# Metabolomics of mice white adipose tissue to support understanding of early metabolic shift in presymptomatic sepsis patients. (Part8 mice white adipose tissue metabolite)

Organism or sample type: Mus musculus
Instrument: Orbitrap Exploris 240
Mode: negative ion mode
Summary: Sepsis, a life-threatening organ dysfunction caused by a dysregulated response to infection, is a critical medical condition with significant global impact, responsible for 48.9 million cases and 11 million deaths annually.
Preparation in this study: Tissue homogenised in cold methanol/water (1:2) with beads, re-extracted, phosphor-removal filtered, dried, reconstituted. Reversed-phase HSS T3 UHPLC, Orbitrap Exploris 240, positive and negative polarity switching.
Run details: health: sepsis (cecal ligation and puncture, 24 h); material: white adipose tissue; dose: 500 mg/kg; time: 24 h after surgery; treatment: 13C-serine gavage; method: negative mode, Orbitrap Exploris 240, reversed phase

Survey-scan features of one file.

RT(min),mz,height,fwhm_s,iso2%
1.56,331.948,1.6e5,3,-
1.56,113.989,1.6e5,4,-
1.56,83.014,1.5e5,3,-
1.56,162.982,1.2e5,7,-
1.56,229.048,9.8e4,2,-
1.56,205.035,7.6e4,3,-
1.56,102.934,6.9e4,62,-
1.56,128.035,6.4e4,3,-
1.56,203.082,6.1e4,6,-
1.56,147.030,5.9e4,3,-
1.56,229.083,5.5e4,3,-
1.56,189.940,5.4e4,3,-
1.57,383.047,3.1e5,3,-
1.57,236.005,1.8e5,5,-
1.57,237.025,1.4e5,3,-
1.57,272.934,1.2e5,3,-
1.57,355.009,1.1e5,5,-
1.57,145.014,8.3e4,3,-
1.57,290.945,8.1e4,3,-
1.58,102.949,2.9e5,12,-
1.58,471.935,2.0e5,3,31
1.58,435.958,1.7e5,3,-
1.58,306.989,1.3e5,4,-
1.58,335.942,8.5e4,10,-
1.58,290.088,7.1e4,3,-
1.58,318.932,6.4e4,4,-
1.58,453.925,6.4e4,4,-
1.59,289.937,1.1e5,15,-
1.59,351.861,8.6e4,8,-
1.59,353.858,8.1e4,8,-
1.59,316.887,6.3e4,7,-
1.59,358.045,5.0e4,2,-
1.61,115.004,3.2e5,3,-
1.62,125.018,2.8e5,3,-
1.62,228.081,1.6e5,3,-
1.62,221.902,7.1e4,3,-
1.62,169.008,6.9e4,3,-
1.62,387.114,6.3e4,3,-
1.62,606.075,6.2e4,6,-
1.62,257.879,5.2e4,4,-
1.63,185.845,6.1e4,6,-
1.63,297.874,4.9e4,6,-
1.64,279.908,1.7e5,11,-
1.64,281.905,4.9e4,15,-
1.65,325.913,1.6e5,12,32
1.65,257.914,7.6e4,12,-
1.66,257.819,1.2e5,11,-
1.66,329.900,5.1e4,11,-
1.68,287.926,5.4e4,4,-
1.69,196.028,5.0e4,4,-
1.70,221.842,1.4e5,12,-
1.70,255.822,1.1e5,11,-
1.71,219.845,2.2e5,12,-
1.71,100.934,1.8e5,4,-
1.71,209.834,1.7e5,9,-
1.71,197.808,1.5e5,12,-
1.71,195.811,1.3e5,11,-
1.71,123.902,1.1e5,6,-
1.71,165.844,7.3e4,9,-
1.71,199.805,6.7e4,11,-
1.72,133.907,6.4e4,7,-
1.75,229.874,1.8e5,11,-
1.75,511.793,9.3e4,11,-
1.76,163.847,2.3e5,9,-
1.76,129.936,2.3e5,6,-
1.76,161.850,2.1e5,10,-
1.76,187.874,1.7e5,9,-
1.76,219.863,1.6e5,9,-
1.76,163.941,1.5e5,27,-
1.76,123.902,1.4e5,6,-
1.76,199.899,1.2e5,10,-
1.76,129.867,1.2e5,9,-
1.76,101.941,1.1e5,26,-
1.76,189.871,1.1e5,9,-
1.76,153.913,1.1e5,9,-
1.76,179.936,1.1e5,27,-
1.76,238.875,1.0e5,9,-
1.76,213.873,9.7e4,9,-
1.76,173.926,9.0e4,6,-
1.76,144.923,9.0e4,7,-
1.76,201.136,8.4e4,3,-
1.76,293.885,8.2e4,7,-
1.76,465.787,7.6e4,11,-
1.76,148.879,7.2e4,9,-
1.76,119.907,7.1e4,5,-
1.76,143.884,6.9e4,8,-
1.76,91.912,6.8e4,9,-
1.76,228.846,6.5e4,9,-
1.76,303.913,6.4e4,7,-
1.76,85.946,6.1e4,6,-
1.76,252.916,5.9e4,7,-
1.76,265.890,5.8e4,7,-
1.76,248.904,5.4e4,11,-
1.77,223.902,9.6e4,11,-
1.77,123.878,7.4e4,10,-
1.77,251.913,5.7e4,3,-
1.79,155.874,2.4e5,26,-
1.79,230.115,2.2e5,3,-
1.79,157.872,1.6e5,26,-
1.79,307.856,1.1e5,11,-
1.80,180.900,1.5e5,26,-
1.80,336.859,1.3e5,14,-
1.80,134.988,9.1e4,29,-
1.80,199.038,7.8e4,3,-
1.80,344.866,6.7e4,26,-
1.81,254.982,6.0e4,3,-
1.82,126.881,1.9e5,8,-
1.82,128.878,1.1e5,8,-
1.82,172.868,1.1e5,8,-
1.82,349.868,9.7e4,8,-
1.82,287.002,5.3e4,6,-
1.83,378.073,3.8e5,3,-
1.83,288.078,3.8e5,3,-
1.83,270.010,3.4e5,3,-
1.83,251.973,2.8e5,3,-
1.83,419.933,2.6e5,3,-
1.83,250.965,2.3e5,3,-
1.83,400.055,2.2e5,3,-
1.83,446.061,2.0e5,3,-
1.83,173.009,1.7e5,4,-
1.83,407.016,1.3e5,3,-
1.83,241.945,1.1e5,3,-
1.83,99.009,1.1e5,4,-
1.83,330.072,1.0e5,2,-
1.83,143.935,9.6e4,15,-
1.83,373.927,9.1e4,3,-
1.83,242.934,8.9e4,3,-
1.83,253.970,8.7e4,2,-
1.83,307.000,7.7e4,3,-
1.83,258.999,6.7e4,3,-
1.83,243.941,6.7e4,3,-
1.83,389.005,6.4e4,2,-
1.83,653.940,6.4e4,3,-
1.83,191.020,6.3e4,5,-
1.83,242.015,6.3e4,3,-
1.83,241.012,5.9e4,4,-
1.83,232.041,5.8e4,3,-
1.83,407.932,5.6e4,3,-
1.83,329.989,5.5e4,3,-
1.83,103.920,5.4e4,8,-
1.83,205.968,5.3e4,3,-
1.83,229.937,4.9e4,12,-
1.84,328.982,1.7e5,3,-
1.84,240.937,1.5e5,4,-
1.84,582.866,9.5e4,3,-
1.84,252.962,7.5e4,3,-
1.84,276.913,7.4e4,3,-
1.84,318.953,7.2e4,3,-
1.84,319.028,6.9e4,5,-
1.84,374.987,6.2e4,4,-
1.84,278.910,5.8e4,3,-
1.84,158.908,5.0e4,5,-
1.85,164.836,1.7e5,13,-
1.86,274.859,6.6e4,29,-
1.88,339.838,7.8e4,12,40
1.89,422.954,1.6e5,4,-
1.89,421.945,6.4e4,3,-
1.90,381.091,8.9e4,3,-
1.91,272.173,1.7e5,4,-
1.91,348.859,1.5e5,29,-
1.91,304.869,1.5e5,28,-
1.91,348.026,7.7e4,3,-
1.91,173.093,5.6e4,3,-
1.92,588.076,5.1e4,4,-
1.93,239.903,1.3e5,27,-
1.93,272.958,5.8e4,3,-
1.93,304.984,5.5e4,3,-
1.93,305.992,5.5e4,3,-
1.95,136.863,1.8e5,34,-
1.95,170.871,1.5e5,21,-
1.95,136.910,1.3e5,26,-
1.95,256.955,1.1e5,18,-
1.95,187.861,8.9e4,7,-
1.95,183.848,8.5e4,5,-
1.95,326.830,6.8e4,9,-
1.95,189.858,5.8e4,7,-
1.95,238.858,5.7e4,13,-
1.96,244.167,6.3e4,4,-
1.97,327.966,3.8e5,4,32
1.97,337.994,1.9e5,4,-
1.97,257.819,1.3e5,10,-
1.97,255.822,1.2e5,10,-
1.97,353.913,1.1e5,3,-
1.97,355.910,9.6e4,4,-
1.97,170.833,8.7e4,10,-
1.97,321.930,7.7e4,4,-
1.97,315.941,5.9e4,3,-
1.97,340.943,5.7e4,4,-
1.97,168.836,5.5e4,10,-
1.98,338.859,5.4e4,14,-
2.01,219.845,2.6e5,10,-
2.01,163.847,2.4e5,7,-
2.01,209.834,1.9e5,8,-
2.01,197.808,1.8e5,10,-
2.01,221.842,1.7e5,10,-
2.01,195.811,1.3e5,10,-
2.01,123.878,8.6e4,10,-
2.01,199.805,8.1e4,9,-
2.01,223.902,7.9e4,11,-
2.01,231.871,7.7e4,11,-
2.01,165.844,7.6e4,7,-
2.01,265.851,6.5e4,10,-
2.01,283.856,5.0e4,9,-
2.02,229.874,2.1e5,11,-
2.02,182.897,5.3e4,9,-
2.03,161.850,2.3e5,7,-
2.03,187.874,1.6e5,7,-
2.03,219.863,1.6e5,9,-
2.03,129.936,1.4e5,7,-
2.03,189.870,1.1e5,8,-
2.03,238.875,8.8e4,9,-
2.03,143.884,7.6e4,7,-
2.03,293.885,6.3e4,7,-
2.03,228.846,5.6e4,9,-
2.03,386.216,5.5e4,3,-
2.03,303.913,5.2e4,7,-
2.04,197.902,3.9e5,10,-
2.04,199.899,1.4e5,10,-
2.04,129.867,1.3e5,9,-
2.04,123.902,1.2e5,10,-
2.04,153.913,9.4e4,10,-
2.04,213.873,9.0e4,7,-
2.04,465.787,8.0e4,11,-
2.04,265.890,6.1e4,7,-
2.04,494.790,5.6e4,10,-
2.04,148.879,5.5e4,11,-
2.04,656.715,5.0e4,6,-
2.06,102.949,3.2e5,21,-
2.07,379.877,6.0e4,3,-
2.08,171.947,3.4e5,12,-
2.08,173.962,2.7e5,4,-
2.08,174.041,1.9e5,3,-
2.08,155.952,1.3e5,4,-
2.08,233.947,1.2e5,11,-
2.08,241.974,7.9e4,4,-
2.08,189.957,5.6e4,11,-
2.09,227.937,2.8e5,4,-
2.09,203.014,2.0e5,4,-
2.09,201.038,9.8e4,4,-
2.09,216.894,6.5e4,6,-
2.09,410.888,5.3e4,5,-
2.10,268.978,3.0e5,4,7
2.10,313.005,3.0e5,3,-
2.10,188.949,2.8e5,5,-
2.10,229.952,2.6e5,4,9
2.10,187.978,2.4e5,5,-
2.10,144.959,2.0e5,5,-
2.10,229.972,1.6e5,5,-
2.10,332.900,1.4e5,5,28
2.10,183.947,1.4e5,4,-
2.10,221.012,1.3e5,3,-
2.10,185.962,1.2e5,4,-
2.10,376.926,1.1e5,4,-
2.10,227.973,1.1e5,3,-
2.10,375.918,1.1e5,3,-
2.10,87.009,9.2e4,4,-
2.10,71.014,8.8e4,4,-
2.10,115.021,8.4e4,6,-
2.10,188.921,8.2e4,6,-
2.10,242.979,8.0e4,4,-
2.10,225.957,7.2e4,5,-
2.10,267.944,6.0e4,6,-
2.10,240.984,5.9e4,3,-
2.10,322.871,5.6e4,5,-
2.10,390.906,5.0e4,4,-
2.12,346.880,2.0e5,6,-
2.12,244.968,1.7e5,4,-
2.12,420.916,1.3e5,5,-
2.12,377.898,8.9e4,6,47
2.12,199.978,7.8e4,6,-
2.12,392.885,7.1e4,6,-
2.12,99.926,5.3e4,6,-
2.12,535.830,5.0e4,5,-
2.13,262.087,7.1e4,4,-
2.13,482.103,6.9e4,4,-
2.14,214.897,1.0e5,6,-
2.14,334.880,9.0e4,9,-
2.14,367.869,6.3e4,6,-
2.15,262.909,1.1e5,9,-
2.15,259.910,7.8e4,6,-
2.15,260.909,7.6e4,9,-
2.15,256.911,6.9e4,9,-
2.15,264.912,5.4e4,8,-
2.15,261.910,5.3e4,8,-
2.16,213.889,3.3e5,9,-
2.16,215.886,2.3e5,9,-
2.16,223.918,1.8e5,11,-
2.16,169.899,9.2e4,9,-
2.16,179.928,7.5e4,10,-
2.16,225.915,6.4e4,9,-
2.17,379.877,6.9e4,6,-
2.21,341.984,1.1e5,5,-
2.21,352.013,7.5e4,5,27
2.21,343.981,6.4e4,5,-
2.21,362.042,6.0e4,5,-
2.21,173.093,5.1e4,5,-
2.24,102.934,6.4e4,5,-
2.24,157.968,5.2e4,9,-
2.25,100.934,3.6e5,7,-
2.25,348.859,2.1e5,202,-
2.25,304.869,2.0e5,202,-
2.25,405.975,1.3e5,5,21
2.25,201.958,9.5e4,2,-
2.25,404.967,7.1e4,5,-
2.31,191.020,9.8e4,7,-
2.31,91.912,6.4e4,17,-
2.34,160.842,3.6e5,4,-
2.34,162.839,3.5e5,4,-
2.34,396.012,3.0e5,3,-
2.34,148.044,2.8e5,4,-
2.34,293.975,2.1e5,4,-
2.34,282.937,1.9e5,4,-
2.34,136.863,1.6e5,7,-
2.34,451.905,1.5e5,4,-
2.34,272.909,1.5e5,4,-
2.34,126.881,1.4e5,5,-
2.34,170.871,1.2e5,7,-
2.34,360.953,1.1e5,4,-
2.34,164.836,1.0e5,4,-
2.34,283.946,1.0e5,4,-
2.34,128.878,9.8e4,4,-
2.34,301.982,9.5e4,4,-
2.34,442.017,9.0e4,3,-
2.34,274.906,8.9e4,4,-
2.34,326.964,8.8e4,3,-
2.34,273.917,8.8e4,3,-
2.34,336.993,8.6e4,3,-
2.34,256.955,8.5e4,15,-
2.34,308.886,8.2e4,4,-
2.34,187.861,7.8e4,4,-
2.34,170.833,7.6e4,9,-
2.34,614.838,7.4e4,4,-
2.34,310.882,6.8e4,4,-
2.34,284.934,6.4e4,4,-
2.34,183.848,6.1e4,4,-
2.34,290.987,6.1e4,3,-
2.34,350.925,5.3e4,4,-
2.34,238.948,5.1e4,4,-
2.35,155.874,3.0e5,6,-
2.35,157.872,2.1e5,6,-
2.35,136.910,1.2e5,9,-
2.35,248.976,1.0e5,4,-
2.35,172.868,8.9e4,9,-
2.35,159.869,5.1e4,6,-
2.36,123.902,1.2e5,18,-
2.37,219.845,2.0e5,19,-
2.37,221.842,1.2e5,18,-
2.38,137.899,3.9e5,17,-
2.38,197.902,3.8e5,17,-
2.38,161.850,1.7e5,7,-
2.38,129.867,1.2e5,11,-
2.38,133.907,7.3e4,17,-
2.38,213.873,7.1e4,11,-
2.38,293.885,6.2e4,6,-
2.40,163.847,1.8e5,7,-
2.40,187.874,1.6e5,7,-
2.40,209.834,1.3e5,7,-
2.40,219.863,1.3e5,6,-
2.40,199.899,1.3e5,17,-
2.40,197.808,1.2e5,11,-
2.40,153.913,1.1e5,16,-
2.40,195.811,9.8e4,10,-
2.40,189.870,9.3e4,11,-
2.40,223.902,8.7e4,14,-
2.40,238.875,7.6e4,8,-
2.40,123.878,6.9e4,11,-
2.40,143.884,6.9e4,7,-
2.40,148.879,6.0e4,12,-
2.40,265.890,5.8e4,6,-
2.40,248.904,5.7e4,7,-
2.40,275.919,5.6e4,8,-
2.40,165.844,5.4e4,7,-
2.40,228.846,5.3e4,6,-
2.40,303.913,5.2e4,16,-
2.40,252.916,5.1e4,16,-
2.41,257.819,8.4e4,19,-
2.41,199.805,5.3e4,11,-
2.41,295.903,5.0e4,5,-
2.42,255.822,8.8e4,13,-
2.44,116.929,2.7e5,69,-
2.44,144.923,1.8e5,5,-
2.44,173.926,1.2e5,7,-
2.44,201.957,1.2e5,5,-
2.44,235.919,1.1e5,4,-
2.44,119.908,9.2e4,5,-
2.44,229.952,7.7e4,4,-
2.44,115.921,7.4e4,3,-
2.44,134.895,7.1e4,5,-
2.44,101.934,6.7e4,5,-
2.44,99.926,5.4e4,6,-
2.44,157.968,5.0e4,5,-
2.46,147.030,3.4e5,5,-
2.46,129.019,1.0e5,5,-
2.46,430.942,6.5e4,5,64
2.47,358.988,2.3e5,6,-
2.47,232.931,1.5e5,5,-
2.47,188.941,1.2e5,5,-
2.47,229.937,7.8e4,5,-
2.47,102.934,6.5e4,4,-
2.47,143.952,6.3e4,5,-
